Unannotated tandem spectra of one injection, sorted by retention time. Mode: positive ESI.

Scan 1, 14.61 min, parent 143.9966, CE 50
m/e:
72.0807,113.9351,75.7123,83.2973,47.5311,60.6942,88.1112
relative abundance:
100,63,57,54,53,51,46

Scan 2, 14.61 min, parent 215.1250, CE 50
m/e:
133.8087,80.8680,116.7622,180.7827,126.1679,75.5370,107.2337
relative abundance:
100,98,98,96,95,89,86

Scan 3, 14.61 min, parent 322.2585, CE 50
m/e:
116.3873,75.2422,213.6986
relative abundance:
100,91,87

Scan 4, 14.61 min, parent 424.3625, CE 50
m/e:
399.7669,142.0886,63.9198,288.3409,116.9714
relative abundance:
100,91,91,87,87

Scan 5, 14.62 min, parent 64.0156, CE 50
m/e:
54.0451,52.7443,57.4905,45.0217,40.2726,47.0529,59.5542,45.0191,45.9742,52.4532,46.2417,42.8255,62.1104,45.5181,47.7842,53.9663,51.8084,43.7217,43.4456,50.2168,43.0544,42.9103
relative abundance:
100,99,98,96,95,94,93,92,92,91,90,89,89,89,88,88,88,88,87,87,84,80

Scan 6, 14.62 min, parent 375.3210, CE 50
m/e:
116.8652,87.5774,201.0093,153.6668
relative abundance:
100,93,90,84

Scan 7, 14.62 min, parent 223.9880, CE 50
m/e:
104.4372,57.6318,62.8610,94.7303,118.8012
relative abundance:
100,92,91,82,79

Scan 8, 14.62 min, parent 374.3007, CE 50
m/e:
58.0120,270.1318,139.9394,248.8463
relative abundance:
100,99,88,83

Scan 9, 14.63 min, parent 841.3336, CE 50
m/e:
110.0718,773.4043,129.1026,475.8341,129.9382,374.1895
relative abundance:
100,36,35,34,31,31

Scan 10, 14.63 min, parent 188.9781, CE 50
m/e:
45.9148,74.7247,54.1183,45.0441,75.6798
relative abundance:
100,99,94,92,91

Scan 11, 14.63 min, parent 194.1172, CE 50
m/e:
135.0439,194.1172,58.0651,107.0493,53.0227
relative abundance:
100,53,38,26,7

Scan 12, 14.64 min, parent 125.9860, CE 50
m/e:
84.9597,49.5122,41.9060,45.8407,66.4249
relative abundance:
100,83,76,74,73

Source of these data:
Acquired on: Thermo Orbitrap Exploris 240
Run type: blank
Study: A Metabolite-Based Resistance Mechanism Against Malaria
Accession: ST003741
